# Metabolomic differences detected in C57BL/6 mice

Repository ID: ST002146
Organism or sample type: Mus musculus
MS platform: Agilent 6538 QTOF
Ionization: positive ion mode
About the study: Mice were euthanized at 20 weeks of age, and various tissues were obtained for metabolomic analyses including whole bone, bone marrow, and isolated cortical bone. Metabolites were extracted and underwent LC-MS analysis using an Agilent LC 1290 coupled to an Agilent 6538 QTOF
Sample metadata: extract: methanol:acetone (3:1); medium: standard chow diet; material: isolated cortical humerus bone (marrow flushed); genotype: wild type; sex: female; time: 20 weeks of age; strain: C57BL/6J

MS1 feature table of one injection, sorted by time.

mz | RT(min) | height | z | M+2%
295.063 | 2.86 | 1.9e3 | - | -
192.941 | 2.86 | 1.8e3 | - | -
359.229 | 2.86 | 1.7e3 | - | -
573.199 | 2.88 | 7.3e3 | 1 | -
292.066 | 2.88 | 5.8e3 | - | -
595.332 | 2.88 | 5.2e3 | 2 | -
123.939 | 2.88 | 5.1e3 | - | -
974.619 | 2.88 | 4.0e3 | 1 | -
1037.589 | 2.88 | 3.9e3 | 1 | -
522.594 | 2.88 | 3.4e3 | - | -
475.799 | 2.88 | 3.0e3 | - | -
541.348 | 2.88 | 2.3e3 | - | -
949.541 | 2.88 | 2.2e3 | - | -
470.149 | 2.88 | 2.0e3 | - | -
548.337 | 2.88 | 2.0e3 | - | -
968.660 | 2.88 | 1.4e3 | - | -
218.962 | 2.91 | 8.9e3 | - | -
486.264 | 2.91 | 5.0e3 | - | -
548.842 | 2.91 | 4.2e3 | 2 | -
329.024 | 2.91 | 3.9e3 | - | -
174.998 | 2.91 | 3.4e3 | - | -
527.815 | 2.91 | 3.4e3 | - | -
511.311 | 2.91 | 2.7e3 | - | -
524.122 | 2.91 | 2.5e3 | - | -
517.344 | 2.91 | 2.2e3 | - | -
630.614 | 2.91 | 1.9e3 | - | -
442.120 | 2.93 | 4.4e3 | - | -
503.813 | 2.93 | 4.3e3 | - | -
260.072 | 2.93 | 4.3e3 | - | -
307.041 | 2.93 | 3.7e3 | - | -
525.827 | 2.93 | 3.6e3 | - | -
514.280 | 2.93 | 3.2e3 | - | -
603.318 | 2.93 | 2.9e3 | - | -
367.230 | 2.93 | 2.8e3 | - | -
428.105 | 2.93 | 2.2e3 | - | -
509.841 | 2.93 | 1.6e3 | - | -
133.084 | 2.95 | 4.8e3 | - | -
377.139 | 2.95 | 3.8e3 | - | -
989.592 | 2.95 | 3.8e3 | 1 | -
151.121 | 2.95 | 3.5e3 | - | -
536.286 | 2.95 | 3.3e3 | - | -
542.846 | 2.95 | 2.8e3 | - | -
454.387 | 2.95 | 2.7e3 | - | -
495.193 | 2.95 | 2.6e3 | - | -
275.072 | 2.95 | 2.5e3 | - | -
177.107 | 2.95 | 2.4e3 | - | -
560.794 | 2.95 | 1.9e3 | - | -
421.103 | 2.95 | 1.6e3 | - | -
597.166 | 2.95 | 1.6e3 | - | -
557.077 | 2.95 | 1.4e3 | - | -
147.087 | 2.98 | 6.5e3 | - | -
399.124 | 2.98 | 4.9e3 | 1 | -
430.382 | 2.98 | 3.7e3 | - | -
517.123 | 2.98 | 2.4e3 | - | -
304.923 | 2.98 | 2.2e3 | - | -
599.259 | 2.98 | 2.1e3 | - | -
401.148 | 2.98 | 2.1e3 | - | -
167.134 | 2.98 | 2.0e3 | - | -
273.160 | 2.98 | 2.0e3 | - | -
258.275 | 2.98 | 1.7e3 | - | -
441.104 | 2.98 | 1.6e3 | - | -
538.511 | 2.98 | 1.4e3 | - | -
525.166 | 2.98 | 1.4e3 | - | -
387.133 | 3.00 | 6.8e3 | - | -
373.118 | 3.00 | 4.9e3 | - | -
402.096 | 3.00 | 2.8e3 | - | -
606.372 | 3.00 | 2.6e3 | - | -
649.291 | 3.00 | 2.3e3 | - | -
190.932 | 3.00 | 2.2e3 | - | -
186.960 | 3.00 | 2.0e3 | - | -
175.150 | 3.00 | 2.0e3 | - | -
643.103 | 3.00 | 2.0e3 | - | -
415.101 | 3.00 | 1.8e3 | - | -
705.314 | 3.00 | 1.7e3 | - | -
448.335 | 3.00 | 1.7e3 | - | -
128.140 | 3.00 | 1.5e3 | - | -
639.237 | 3.00 | 1.4e3 | - | -
425.131 | 3.02 | 8.5e3 | - | -
592.247 | 3.02 | 4.5e3 | - | -
493.113 | 3.02 | 3.5e3 | - | -
230.245 | 3.02 | 3.4e3 | - | -
560.308 | 3.02 | 3.2e3 | - | -
578.231 | 3.02 | 3.2e3 | - | -
575.116 | 3.02 | 3.2e3 | - | -
429.372 | 3.02 | 2.9e3 | - | -
297.050 | 3.02 | 2.2e3 | - | -
305.300 | 3.02 | 2.1e3 | - | -
392.110 | 3.02 | 2.0e3 | - | -
429.113 | 3.02 | 1.7e3 | - | -
627.308 | 3.04 | 8.6e3 | 1 | -
576.376 | 3.04 | 8.6e3 | - | -
346.012 | 3.04 | 8.1e3 | - | -
559.312 | 3.04 | 6.6e3 | 2 | -
379.188 | 3.04 | 5.9e3 | - | -
426.351 | 3.04 | 4.2e3 | - | -
126.089 | 3.04 | 4.0e3 | - | -
344.132 | 3.04 | 3.8e3 | - | -
268.257 | 3.04 | 3.4e3 | - | -
401.336 | 3.04 | 3.4e3 | - | -
214.248 | 3.04 | 3.1e3 | - | -
509.276 | 3.04 | 2.8e3 | - | -
213.144 | 3.04 | 2.7e3 | - | -
124.893 | 3.04 | 2.6e3 | - | -
402.354 | 3.04 | 2.2e3 | - | -
1081.619 | 3.04 | 1.6e3 | - | -
912.626 | 3.04 | 1.5e3 | - | -
629.086 | 3.04 | 1.5e3 | - | -
994.569 | 3.04 | 1.5e3 | - | -
562.360 | 3.07 | 6.5e3 | 2 | -
260.050 | 3.07 | 4.0e3 | - | -
411.115 | 3.07 | 3.8e3 | - | -
570.862 | 3.07 | 3.7e3 | - | -
254.244 | 3.07 | 3.5e3 | - | -
186.071 | 3.07 | 2.9e3 | - | -
296.289 | 3.07 | 2.9e3 | - | -
668.592 | 3.07 | 2.5e3 | - | -
501.793 | 3.07 | 2.3e3 | - | -
577.386 | 3.07 | 2.2e3 | - | -
312.064 | 3.07 | 1.9e3 | - | -
424.335 | 3.07 | 1.9e3 | - | -
225.029 | 3.07 | 1.4e3 | - | -
169.032 | 3.09 | 7.4e3 | - | -
522.586 | 3.09 | 2.7e3 | - | -
387.941 | 3.09 | 2.1e3 | - | -
618.351 | 3.09 | 2.1e3 | - | -
693.321 | 3.09 | 1.9e3 | - | -
454.379 | 3.09 | 1.7e3 | - | -
293.071 | 3.09 | 1.7e3 | - | -
464.338 | 3.09 | 1.6e3 | - | -
189.134 | 3.09 | 1.5e3 | - | -
400.334 | 3.11 | 1.0e4 | - | -
226.158 | 3.11 | 9.6e3 | - | -
252.987 | 3.11 | 9.2e3 | - | -
146.014 | 3.11 | 8.0e3 | - | -
617.227 | 3.11 | 6.8e3 | 1 | -
188.050 | 3.11 | 5.0e3 | - | -
570.853 | 3.11 | 3.4e3 | 2 | -
338.964 | 3.11 | 3.3e3 | - | -
541.178 | 3.11 | 2.6e3 | - | -
643.288 | 3.11 | 2.2e3 | - | -
570.355 | 3.11 | 1.9e3 | - | -
751.383 | 3.11 | 1.7e3 | - | -
644.585 | 3.11 | 1.5e3 | - | -
302.965 | 3.13 | 8.7e3 | - | -
146.018 | 3.13 | 7.6e3 | - | -
144.062 | 3.13 | 5.1e3 | - | -
617.340 | 3.13 | 4.8e3 | - | -
565.217 | 3.13 | 4.1e3 | - | -
227.158 | 3.13 | 3.4e3 | - | -
625.333 | 3.13 | 2.5e3 | - | -
116.102 | 3.13 | 2.3e3 | - | -
686.580 | 3.13 | 2.0e3 | - | -
1033.615 | 3.13 | 2.0e3 | - | -
266.057 | 3.13 | 2.0e3 | - | -
343.339 | 3.13 | 1.8e3 | - | -
427.357 | 3.13 | 1.7e3 | - | -
175.118 | 3.13 | 1.7e3 | - | -
337.072 | 3.13 | 1.7e3 | - | -
373.239 | 3.13 | 1.6e3 | - | -
333.150 | 3.13 | 1.4e3 | - | -
616.174 | 3.16 | 4.7e3 | - | -
1017.645 | 3.16 | 4.6e3 | 1 | 23
521.823 | 3.16 | 4.4e3 | - | -
554.306 | 3.16 | 3.9e3 | 2 | -
338.958 | 3.16 | 3.7e3 | - | -
358.222 | 3.16 | 2.8e3 | - | -
367.236 | 3.16 | 2.7e3 | - | -
280.981 | 3.16 | 2.4e3 | - | -
520.942 | 3.16 | 2.0e3 | - | -
537.333 | 3.16 | 1.9e3 | - | -
684.158 | 3.16 | 1.5e3 | - | -
673.619 | 3.16 | 1.4e3 | - | -
282.277 | 3.18 | 1.0e4 | 1 | -
616.165 | 3.18 | 5.0e3 | - | -
539.214 | 3.18 | 4.0e3 | - | -
485.267 | 3.18 | 3.0e3 | - | -
336.925 | 3.18 | 2.9e3 | - | -
541.340 | 3.18 | 2.8e3 | - | -
252.025 | 3.18 | 2.7e3 | - | -
563.358 | 3.18 | 2.6e3 | - | -
298.112 | 3.18 | 2.1e3 | - | -
547.840 | 3.18 | 1.9e3 | 2 | -
669.590 | 3.18 | 1.8e3 | - | -
474.934 | 3.18 | 1.7e3 | - | -
342.070 | 3.20 | 9.8e3 | - | -
300.283 | 3.20 | 6.3e3 | 1 | -
372.238 | 3.20 | 4.6e3 | - | -
281.991 | 3.20 | 4.4e3 | - | -
274.271 | 3.20 | 4.0e3 | - | -
250.950 | 3.20 | 3.4e3 | - | -
462.346 | 3.20 | 3.3e3 | 1 | -
478.047 | 3.20 | 2.5e3 | - | -
402.347 | 3.20 | 2.3e3 | - | -
319.953 | 3.20 | 2.1e3 | - | -
240.963 | 3.20 | 1.9e3 | - | -
311.923 | 3.20 | 1.8e3 | - | -
455.930 | 3.20 | 1.7e3 | - | -
165.139 | 3.20 | 1.6e3 | - | -
422.317 | 3.20 | 1.5e3 | - | -
620.402 | 3.23 | 6.1e3 | 1 | -
